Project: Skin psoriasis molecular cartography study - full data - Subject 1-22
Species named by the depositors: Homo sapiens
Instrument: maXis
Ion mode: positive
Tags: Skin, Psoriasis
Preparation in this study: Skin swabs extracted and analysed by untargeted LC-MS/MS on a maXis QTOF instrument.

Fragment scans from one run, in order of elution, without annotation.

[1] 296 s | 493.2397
93.0722 [27]
96.0804 [24]
109.0310 [20]
149.0962 [22]
159.0793 [25]
163.1122 [22]
203.1235 [22]
207.1410 [20]
217.1501 [24]
222.1647 [23]
223.1139 [23]
235.0917 [26]
251.1176 [22]
253.1062 [21]
253.1441 [32]
270.1951 [21]
277.1241 [24]
291.1536 [28]
293.1856 [29]
304.1794 [21]
307.1649 [28]
318.1742 [25]
334.1714 [31]
334.2077 [22]
347.2154 [22]
359.2758 [22]
363.2091 [21]
365.2335 [26]
373.1457 [22]
399.1791 [20]
401.2591 [20]
460.6597 [20]
474.3193 [20]
475.3002 [20]
491.2968 [34]
493.2398 [100]

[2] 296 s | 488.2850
99.0434 [70]
102.0915 [53]
105.0656 [65]
123.0823 [56]
135.0745 [60]
147.0810 [59]
153.0923 [51]
158.9664 [57]
163.0782 [66]
169.1220 [62]
174.0723 [51]
175.0941 [58]
183.1069 [52]
185.0976 [54]
195.1373 [53]
197.0804 [59]
213.1059 [54]
227.1298 [76]
228.1222 [51]
229.1283 [51]
229.1644 [52]
235.0734 [55]
283.1520 [60]
289.0983 [55]
300.3327 [64]
354.3080 [53]
355.2291 [65]
388.1863 [57]
399.1950 [56]
412.2041 [56]
417.2484 [62]
451.2808 [57]
453.2641 [100]
455.2584 [56]
469.3122 [63]
480.7399 [66]

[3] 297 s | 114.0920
113.0235 [11]
113.9829 [15]
114.0529 [15]
114.0918 [100]
114.1242 [14]

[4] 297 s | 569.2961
97.9149 [41]
107.0474 [40]
172.1111 [44]
178.9319 [39]
199.1090 [62]
207.1382 [43]
219.0997 [40]
223.1763 [48]
229.0381 [38]
235.1324 [51]
251.1019 [39]
251.1239 [42]
269.1407 [45]
283.1465 [43]
291.2046 [51]
319.1253 [41]
327.1479 [41]
347.1710 [43]
363.2068 [45]
377.2429 [45]
387.2352 [51]
394.1943 [38]
406.6732 [40]
495.1652 [39]
501.3154 [47]
519.2925 [42]
519.3276 [41]
532.3330 [39]
533.2324 [44]
533.3409 [46]
551.3020 [39]
553.2964 [40]
567.2805 [69]
567.3174 [100]
567.3713 [64]
569.3030 [77]

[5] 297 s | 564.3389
83.0526 [60]
123.0846 [50]
145.0988 [63]
149.0987 [50]
151.1129 [83]
165.0926 [54]
171.1118 [51]
173.1216 [46]
181.0763 [45]
189.1156 [53]
203.2228 [65]
218.0886 [48]
227.1287 [77]
245.1429 [50]
248.1776 [56]
269.0820 [56]
273.1836 [45]
295.7477 [56]
303.1090 [48]
311.2212 [52]
320.1489 [54]
337.1836 [57]
351.2053 [46]
365.1896 [47]
367.2097 [44]
385.3207 [46]
401.2139 [46]
411.2804 [53]
437.6620 [59]
489.0837 [61]
509.3587 [53]
511.2875 [46]
521.6315 [62]
561.3083 [82]
561.3408 [100]
562.3423 [75]

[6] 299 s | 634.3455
83.0490 [71]
99.0456 [68]
105.0351 [69]
147.0425 [67]
159.1144 [63]
171.1212 [78]
186.0916 [70]
189.1085 [72]
209.1163 [71]
227.1282 [93]
243.1890 [82]
245.1274 [92]
249.1118 [74]
265.1407 [63]
271.7398 [67]
285.1337 [65]
319.1913 [100]
367.1977 [62]
385.2226 [80]
397.1443 [76]
399.2309 [64]
407.1986 [64]
409.2430 [71]
417.2324 [76]
419.0820 [63]
427.2317 [82]
450.1602 [69]
451.2997 [64]
461.2192 [64]
521.2231 [68]
532.7505 [78]
607.3477 [83]
619.3854 [84]
621.3305 [65]
631.3287 [87]
631.3730 [72]

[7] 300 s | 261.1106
99.0473 [25]
99.0869 [29]
107.0865 [19]
115.0743 [16]
123.0801 [26]
141.0894 [26]
149.0962 [26]
160.1014 [22]
164.1157 [19]
169.1143 [30]
171.1107 [19]
189.1085 [19]
197.1140 [20]
198.1144 [17]
209.1573 [26]
211.0360 [19]
214.9877 [18]
217.1501 [17]
220.0954 [9]
227.1646 [24]
227.8963 [20]
242.1330 [25]
254.0908 [20]
261.1071 [100]

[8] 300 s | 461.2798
95.0543 [79]
97.0689 [72]
123.0757 [79]
145.1107 [57]
151.0762 [66]
153.0890 [55]
185.0517 [64]
185.1193 [66]
188.1256 [67]
196.1049 [62]
197.0721 [64]
213.1329 [66]
223.0931 [67]
233.0752 [60]
236.0284 [55]
257.1912 [62]
262.0843 [69]
275.1437 [65]
275.1633 [60]
283.1164 [58]
301.0428 [55]
303.1159 [72]
317.1750 [58]
321.1599 [60]
343.2263 [70]
379.2688 [82]
397.2218 [63]
399.2404 [64]
403.4603 [63]
409.1906 [61]
427.2114 [62]
429.2807 [76]
431.2559 [62]
442.7965 [63]
443.1689 [57]
459.2631 [100]

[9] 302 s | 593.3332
95.0506 [18]
125.0961 [52]
132.1333 [24]
141.0894 [19]
161.1041 [19]
163.0732 [19]
165.1232 [19]
171.1022 [49]
213.1145 [18]
227.1299 [92]
228.1330 [24]
245.1344 [26]
319.6794 [24]
351.2238 [20]
369.1877 [30]
383.2085 [20]
387.1608 [22]
387.2027 [73]
387.2337 [39]
388.2039 [28]
397.2225 [23]
399.2405 [26]
401.2234 [29]
402.2168 [36]
415.2307 [31]
439.2670 [27]
440.2706 [19]
521.2892 [27]
539.2782 [43]
539.3094 [49]
557.2987 [100]
558.2997 [57]
575.3054 [24]
579.3504 [19]
591.3068 [37]
591.3387 [31]

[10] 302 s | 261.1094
101.0557 [23]
143.0680 [20]
145.1658 [14]
161.0738 [6]
163.1087 [16]
174.0985 [24]
177.1572 [19]
207.1095 [14]
209.1616 [21]
225.0511 [15]
225.1495 [21]
226.2187 [13]
227.1585 [23]
237.9503 [14]
243.1517 [20]
245.1179 [17]
246.1773 [14]
248.9674 [10]
261.1109 [100]

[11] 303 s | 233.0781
95.0833 [31]
109.0954 [18]
127.1067 [28]
169.0858 [30]
170.0902 [43]
172.0612 [26]
174.9310 [26]
187.0609 [30]
188.1228 [24]
193.1236 [31]
199.1370 [37]
210.2252 [16]
215.1334 [41]
217.0710 [21]
233.0810 [100]

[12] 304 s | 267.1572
99.9059 [25]
109.0643 [43]
121.1097 [31]
123.1198 [44]
124.8553 [34]
125.0886 [37]
127.0753 [43]
131.0888 [42]
159.0793 [35]
163.0757 [34]
189.1248 [34]
197.1363 [4]
203.1037 [18]
213.0943 [54]
217.0739 [17]
249.1180 [37]
249.1525 [33]
249.1839 [38]
250.1860 [39]
251.2058 [37]
264.0867 [54]
267.1559 [100]

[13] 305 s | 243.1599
84.9603 [19]
101.0597 [28]
115.0785 [21]
133.0994 [29]
149.0113 [16]
151.1156 [45]
161.1344 [25]
164.0673 [25]
167.1115 [22]
169.0806 [17]
179.1098 [27]
197.1545 [100]
198.1592 [45]
201.2015 [19]
209.0969 [6]
225.1555 [24]
243.1625 [19]

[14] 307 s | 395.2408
123.0426 [31]
126.1023 [23]
139.1246 [29]
163.1112 [32]
171.1055 [29]
176.1189 [24]
182.1130 [29]
183.1392 [26]
185.1057 [25]
197.1323 [23]
209.1190 [40]
210.1215 [23]
217.0827 [29]
221.1465 [26]
227.0267 [23]
227.1046 [26]
241.1595 [31]
259.1783 [36]
263.1248 [26]
285.0563 [24]
295.2281 [26]
299.0971 [25]
299.9951 [34]
300.1673 [31]
307.2311 [26]
329.2365 [27]
339.2455 [23]
341.2036 [48]
375.1798 [29]
377.2582 [30]
378.2434 [24]
379.2493 [24]
381.1875 [23]
392.9400 [30]
393.2278 [47]
395.2355 [100]

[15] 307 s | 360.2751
109.0642 [79]
127.1156 [72]
137.1013 [56]
139.0706 [60]
143.0823 [65]
147.0424 [78]
163.0782 [81]
164.0953 [67]
175.1151 [65]
197.0748 [90]
211.1833 [83]
226.1499 [68]
227.1436 [67]
251.9972 [71]
259.1317 [96]
261.2192 [67]
279.1875 [68]
279.1967 [53]
279.2078 [100]
280.1338 [92]
281.1729 [96]
291.6796 [96]
294.1531 [69]
297.1714 [53]
297.2057 [93]
298.2107 [79]
300.9910 [65]
306.2423 [74]
307.2625 [60]
319.0719 [64]
319.1003 [67]
323.1901 [56]
325.2806 [71]
340.1138 [61]
340.2385 [68]
343.1489 [76]

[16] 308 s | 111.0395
88.0350 [76]
92.0604 [21]
95.0523 [100]
96.9554 [94]
99.0141 [92]

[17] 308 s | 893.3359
93.0588 [15]
121.0704 [14]
137.0602 [17]
145.0245 [15]
145.0676 [17]
150.0639 [18]
161.0537 [17]
177.0554 [100]
178.0634 [18]
203.0698 [14]
217.0886 [15]
247.0702 [21]
269.1407 [16]
271.1764 [15]
284.1610 [18]
307.1023 [21]
309.1088 [16]
313.1447 [15]
322.1760 [14]
329.2366 [14]
352.0329 [16]
367.2135 [15]
393.1609 [17]
403.3246 [14]
420.2385 [14]
435.1992 [15]
501.1685 [14]
511.2994 [14]
574.3516 [15]
598.2352 [14]
611.1259 [16]
685.7164 [15]
753.2426 [15]
796.4062 [15]
890.6094 [16]
891.4792 [24]

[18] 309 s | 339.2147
95.0872 [70]
109.0684 [65]
114.0912 [88]
121.0988 [70]
129.0664 [80]
137.0631 [74]
151.0812 [65]
169.0807 [75]
175.1152 [51]
181.0629 [96]
195.1068 [78]
199.0782 [68]
208.1809 [48]
211.1082 [80]
212.9754 [69]
215.0198 [58]
225.1152 [91]
227.0628 [61]
245.0651 [56]
261.1422 [49]
270.1625 [100]
277.1771 [60]
279.7447 [65]
288.9834 [61]
296.2231 [70]
301.1498 [64]
303.1575 [49]
304.1760 [55]
305.2031 [48]
319.1715 [55]
319.6547 [78]
321.0459 [83]
321.1695 [74]
323.2581 [56]
337.0997 [61]
337.1362 [64]

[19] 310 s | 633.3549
99.0394 [62]
155.1349 [55]
172.1108 [55]
180.1439 [56]
183.1124 [83]
190.1351 [59]
193.0878 [58]
221.1230 [55]
227.1265 [57]
239.2709 [64]
275.1513 [64]
291.1775 [67]
299.1248 [57]
300.2777 [72]
317.1786 [93]
322.9687 [58]
351.2072 [93]
353.2126 [57]
355.2404 [86]
359.2006 [64]
365.1517 [59]
391.2094 [91]
404.2235 [62]
414.2167 [58]
416.2353 [87]
419.2774 [60]
439.2258 [60]
443.2611 [98]
445.2407 [72]
453.2418 [100]
532.8148 [54]
577.2902 [58]
583.3311 [79]
595.3582 [58]
596.3418 [54]
614.3317 [76]

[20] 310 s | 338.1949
111.0958 [51]
119.0859 [57]
123.0758 [79]
136.0838 [59]
140.1465 [63]
147.0763 [63]
154.0992 [61]
156.1145 [63]
157.0997 [64]
167.1038 [44]
173.1295 [41]
177.1282 [69]
179.0676 [69]
185.0760 [55]
187.0828 [49]
207.1353 [50]
237.0436 [51]
247.1578 [76]
258.1344 [81]
259.1159 [80]
261.1497 [53]
263.0776 [66]
263.1185 [100]
278.1345 [89]
279.1532 [48]
291.1639 [55]
293.2062 [60]
303.1541 [48]
303.2441 [64]
305.1719 [43]
318.1991 [54]
320.2556 [85]
321.1748 [69]
321.2205 [48]
322.1939 [95]
323.9376 [66]

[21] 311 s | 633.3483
91.0561 [34]
125.0962 [42]
137.0618 [32]
157.1271 [34]
163.1113 [34]
171.1028 [34]
175.1126 [35]
181.1218 [32]
182.1238 [42]
189.1112 [40]
195.1151 [32]
213.1180 [35]
227.1257 [80]
307.1546 [37]
335.1862 [40]
335.2116 [45]
369.2365 [37]
387.2411 [34]
393.2240 [37]
397.2219 [42]
399.2414 [65]
411.1756 [38]
415.2350 [100]
427.2346 [94]
428.2311 [38]
429.2375 [50]
445.2441 [54]
446.2501 [33]
483.2758 [39]
569.3320 [68]
595.3165 [44]
597.3293 [42]
615.3311 [36]
616.3281 [42]
616.3864 [34]
631.3743 [49]

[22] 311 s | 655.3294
121.0682 [17]
179.0675 [17]
184.0860 [21]
199.1090 [17]
201.1677 [20]
216.1319 [19]
224.1574 [18]
225.1466 [17]
227.1297 [17]
248.0868 [17]
261.1133 [20]
276.1884 [16]
285.1471 [17]
309.2241 [15]
389.2133 [24]
392.2115 [15]
437.2217 [16]
451.2363 [17]
467.2197 [29]
487.2302 [21]
508.3010 [17]
578.7957 [20]
593.3537 [17]
596.3016 [19]
603.5664 [16]
609.3285 [29]
615.3694 [19]
617.3633 [20]
626.8138 [18]
637.3194 [19]
639.3924 [18]
652.3793 [17]
652.4338 [19]
653.3370 [38]
653.3518 [22]
655.3303 [100]

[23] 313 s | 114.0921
113.0235 [13]
113.9256 [10]
114.0921 [100]
114.1145 [23]

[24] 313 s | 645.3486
121.1032 [38]
125.0953 [57]
127.0843 [42]
143.1097 [36]
155.1038 [38]
171.0978 [35]
183.1351 [71]
189.1127 [75]
193.1651 [34]
197.1199 [35]
208.8843 [35]
213.1125 [73]
227.1294 [85]
239.1325 [40]
245.1345 [79]
262.0457 [39]
299.2691 [36]
303.2060 [34]
306.1520 [35]
351.2127 [36]
369.2009 [38]
410.2289 [37]
415.2359 [94]
441.2457 [39]
459.2603 [41]
471.1339 [37]
491.2448 [37]
609.3204 [45]
611.3454 [100]
615.8281 [39]
628.3431 [51]
629.3479 [37]
631.4211 [70]
641.8341 [40]
643.2358 [78]
645.3446 [54]

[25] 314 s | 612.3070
100.0490 [15]
125.0931 [14]
141.0918 [13]
167.1089 [15]
171.1029 [14]
205.1207 [14]
211.0934 [20]
213.1088 [14]
225.1346 [13]
251.1963 [14]
261.1151 [13]
271.1174 [13]
275.1123 [14]
289.1963 [13]
295.1564 [14]
353.1115 [13]
377.2256 [13]
385.4572 [19]
387.2390 [13]
393.0465 [15]
409.2061 [13]
423.2017 [32]
426.2011 [15]
428.7700 [13]
437.2141 [21]
439.2151 [13]
452.2545 [13]
471.2157 [13]
491.2358 [14]
537.3441 [18]
547.4183 [22]
558.3328 [16]
595.3454 [14]
609.3283 [27]
610.3559 [17]
612.3047 [100]

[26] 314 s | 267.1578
85.0300 [26]
85.0996 [12]
99.0434 [24]
109.1037 [21]
135.1138 [18]
163.0656 [12]
173.1294 [18]
187.1316 [28]
191.1753 [28]
195.1345 [18]
203.0300 [14]
209.1199 [7]
232.1383 [15]
241.0700 [16]
249.1462 [34]
251.1995 [13]
253.1821 [3]
267.1554 [100]

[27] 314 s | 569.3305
115.0572 [52]
123.0845 [49]
125.0975 [57]
135.0768 [58]
165.0517 [56]
165.0976 [48]
175.1178 [59]
179.1420 [64]
191.1074 [53]
199.0949 [59]
201.1288 [51]
209.1561 [54]
210.1042 [58]
217.1676 [61]
223.1317 [55]
227.1615 [49]
229.1644 [52]
251.1617 [53]
275.2014 [72]
279.1481 [49]
288.1357 [57]
325.1640 [77]
331.1330 [60]
370.1908 [52]
387.2038 [51]
417.2606 [63]
420.7112 [49]
427.2237 [52]
433.1652 [58]
455.1762 [58]
491.2554 [59]
509.2107 [52]
533.2276 [49]
550.3181 [51]
567.3056 [70]
567.3456 [100]

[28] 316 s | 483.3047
83.0527 [45]
107.0803 [46]
109.1017 [65]
119.0881 [43]
147.0763 [39]
149.0963 [46]
153.0915 [41]
155.0681 [39]
192.1111 [54]
195.1004 [49]
201.1649 [43]
211.1343 [44]
213.1031 [46]
226.0783 [46]
264.1191 [52]
265.1507 [41]
268.1242 [49]
276.2043 [48]
279.1566 [49]
286.2291 [52]
297.1544 [48]
301.1326 [48]
307.0849 [41]
307.1895 [41]
331.3249 [52]
335.1644 [41]
364.1381 [43]
389.1820 [44]
427.3266 [44]
449.2159 [44]
449.2496 [46]
449.2833 [46]
463.3048 [41]
468.3333 [42]
481.2534 [69]
483.2992 [100]

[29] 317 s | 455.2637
111.0803 [15]
121.0726 [17]
127.0104 [18]
143.0871 [17]
143.1085 [16]
145.0964 [15]
161.0941 [28]
162.0138 [18]
167.1449 [20]
173.1373 [15]
179.0995 [18]
183.0963 [19]
185.1193 [21]
207.1387 [18]
209.1516 [15]
221.1377 [17]
225.0811 [21]
225.1586 [22]
283.1599 [17]
311.1989 [17]
313.1307 [18]
318.6780 [17]
393.2595 [17]
395.2055 [17]
397.2553 [16]
401.2672 [18]
405.4594 [16]
411.2200 [19]
414.3785 [21]
422.2705 [16]
435.2698 [22]
439.2473 [18]
444.2620 [16]
448.7104 [18]
453.1836 [25]
455.2622 [100]

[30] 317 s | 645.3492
91.0561 [71]
99.0830 [59]
127.0664 [54]
129.0867 [58]
171.0978 [53]
207.1010 [62]
210.0640 [60]
212.1146 [53]
213.1168 [100]
221.0993 [62]
226.1321 [63]
227.1262 [92]
230.1225 [60]
239.1786 [59]
245.0651 [57]
261.0523 [55]
273.1672 [59]
289.2066 [57]
306.1694 [63]
339.1724 [57]
354.1958 [80]
376.2551 [53]
383.1949 [55]
397.2196 [71]
401.2240 [73]
407.2066 [64]
419.2471 [54]
456.2119 [62]
462.2784 [70]
471.3540 [76]
472.2263 [55]
582.3308 [57]
607.3253 [63]
631.3663 [78]
642.1465 [55]
645.3444 [68]

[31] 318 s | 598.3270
83.0526 [7]
123.0802 [6]
161.1041 [6]
181.1164 [7]
185.1436 [6]
189.1085 [6]
199.1371 [9]
211.0959 [28]
212.0994 [10]
223.1555 [6]
227.1285 [16]
243.1115 [7]
255.1503 [6]
307.2312 [6]
323.7623 [7]
335.1825 [6]
337.1143 [6]
345.2180 [6]
389.2394 [10]
398.2287 [7]
409.2237 [23]
410.2207 [13]
415.2247 [7]
427.2194 [7]
437.2103 [10]
437.2670 [7]
457.3037 [7]
486.6512 [7]
525.2792 [7]
543.3701 [6]
561.4611 [7]
569.4880 [6]
583.3289 [6]
595.3456 [9]
596.3432 [17]
598.3295 [100]

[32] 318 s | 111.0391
90.5219 [11]
92.5226 [56]
98.1039 [9]
98.5113 [100]
99.0177 [35]
99.5247 [45]
108.5178 [45]
108.5355 [52]

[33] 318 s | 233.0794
81.9440 [29]
133.1040 [36]
139.9747 [27]
157.1047 [38]
171.0978 [31]
188.1420 [42]
204.0767 [43]
206.9894 [19]
213.1234 [49]
215.1277 [27]
217.0535 [34]
217.1079 [31]
217.1472 [31]
225.7795 [49]
233.0787 [100]

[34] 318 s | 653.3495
95.0834 [27]
111.0832 [35]
113.0721 [26]
123.0411 [27]
165.0670 [27]
171.0952 [27]
191.1259 [35]
195.1401 [30]
199.0726 [28]
244.2380 [39]
245.0744 [28]
245.1367 [29]
251.1239 [30]
266.1310 [30]
281.1129 [28]
291.1741 [38]
301.1049 [36]
331.1946 [32]
341.1633 [29]
355.2329 [28]
368.1512 [31]
369.2325 [34]
380.1753 [31]
397.2433 [36]
416.2421 [29]
416.7695 [31]
523.2128 [28]
578.3605 [27]
581.3141 [28]
585.3232 [28]
619.2962 [71]
635.3339 [37]
637.4147 [28]
643.3257 [27]
651.3551 [93]
653.3475 [100]

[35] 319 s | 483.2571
84.0539 [12]
95.0853 [14]
127.1135 [13]
133.1017 [18]
148.1196 [15]
163.1494 [15]
166.0954 [12]
167.1295 [14]
187.0909 [13]
188.1529 [12]
199.0950 [12]
201.1289 [13]
211.1005 [13]
226.1620 [12]
237.0834 [12]
239.1240 [22]
267.1193 [12]
271.1601 [13]
277.1308 [12]
281.1464 [17]
292.1893 [13]
295.1837 [14]
295.2078 [17]
301.2189 [14]
323.2081 [13]
347.2018 [18]
370.1757 [13]
395.1343 [17]
395.2094 [12]
429.2891 [13]
435.2242 [12]
447.3050 [15]
463.2812 [18]
481.2687 [18]
481.2990 [13]
483.2574 [100]

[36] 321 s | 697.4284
95.1047 [31]
129.0664 [27]
143.1085 [28]
165.0943 [37]
193.0905 [27]
193.1292 [43]
202.1784 [27]
212.1349 [42]
214.1171 [25]
216.1173 [25]
221.1525 [24]
223.1466 [24]
233.1238 [31]
245.0464 [25]
251.0484 [27]
292.1927 [27]
298.1422 [25]
379.2069 [30]
383.2709 [31]
388.0964 [26]
397.2313 [26]
401.2154 [26]
457.3193 [24]
469.1898 [27]
492.2676 [27]
495.3245 [28]
521.3682 [26]
529.0861 [28]
582.3259 [25]
589.9013 [28]
614.3442 [24]
659.4550 [25]
681.3751 [26]
695.3514 [29]
695.4008 [49]
697.4244 [100]

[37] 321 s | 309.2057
81.0717 [55]
99.0454 [74]
99.0790 [74]
121.1010 [88]
123.1243 [94]
149.1108 [52]
153.0300 [44]
155.1003 [64]
159.0868 [68]
161.1016 [70]
175.1415 [33]
179.9705 [100]
185.1382 [58]
189.0402 [36]
195.0735 [70]
195.1346 [54]
211.1689 [68]
225.1079 [69]
227.1586 [32]
232.1445 [75]
233.1694 [56]
238.0854 [35]
245.1834 [52]
249.0616 [15]
255.1281 [63]
273.1343 [21]
278.1974 [20]
278.3401 [35]
281.1197 [57]
289.1626 [50]
290.1776 [62]
292.1315 [75]
307.1860 [68]

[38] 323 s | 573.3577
93.0722 [31]
97.1003 [38]
105.0687 [34]
155.1064 [30]
181.1287 [37]
189.1112 [28]
190.1131 [30]
208.1121 [33]
213.1263 [30]
219.1055 [28]
220.0305 [28]
225.1854 [30]
227.1341 [48]
227.1635 [32]
235.1497 [34]
245.1396 [100]
256.2088 [33]
275.2146 [27]
279.1589 [28]
295.2180 [32]
315.1602 [35]
325.1839 [28]
355.2067 [28]
360.1620 [27]
369.2155 [28]
371.2511 [30]
395.1659 [27]
399.2448 [29]
421.2579 [29]
424.2131 [35]
425.2455 [28]
510.3109 [37]
520.5787 [29]
537.3316 [72]
541.2988 [38]
555.3163 [76]

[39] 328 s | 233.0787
123.0934 [4]
157.1146 [47]
168.9411 [13]
169.0910 [40]
175.0678 [37]
189.0920 [30]
191.0736 [42]
201.0859 [29]
233.0781 [100]

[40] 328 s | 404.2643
85.9472 [40]
87.0454 [36]
123.0815 [33]
139.1129 [34]
161.0965 [42]
161.1293 [34]
167.1089 [33]
171.1059 [41]
173.0954 [30]
177.1308 [31]
183.1016 [33]
187.1044 [32]
201.1501 [100]
213.0856 [34]
225.0034 [33]
228.1372 [36]
229.1404 [34]
241.0916 [34]
245.1771 [41]
257.7544 [47]
261.0362 [31]
295.2179 [33]
310.1966 [31]
317.1431 [40]
341.1338 [38]
359.2683 [37]
361.2304 [32]
363.1576 [88]
365.1477 [33]
369.2253 [63]
369.2573 [38]
371.2587 [32]
375.2184 [33]
385.2426 [31]
387.2743 [62]
389.2553 [41]
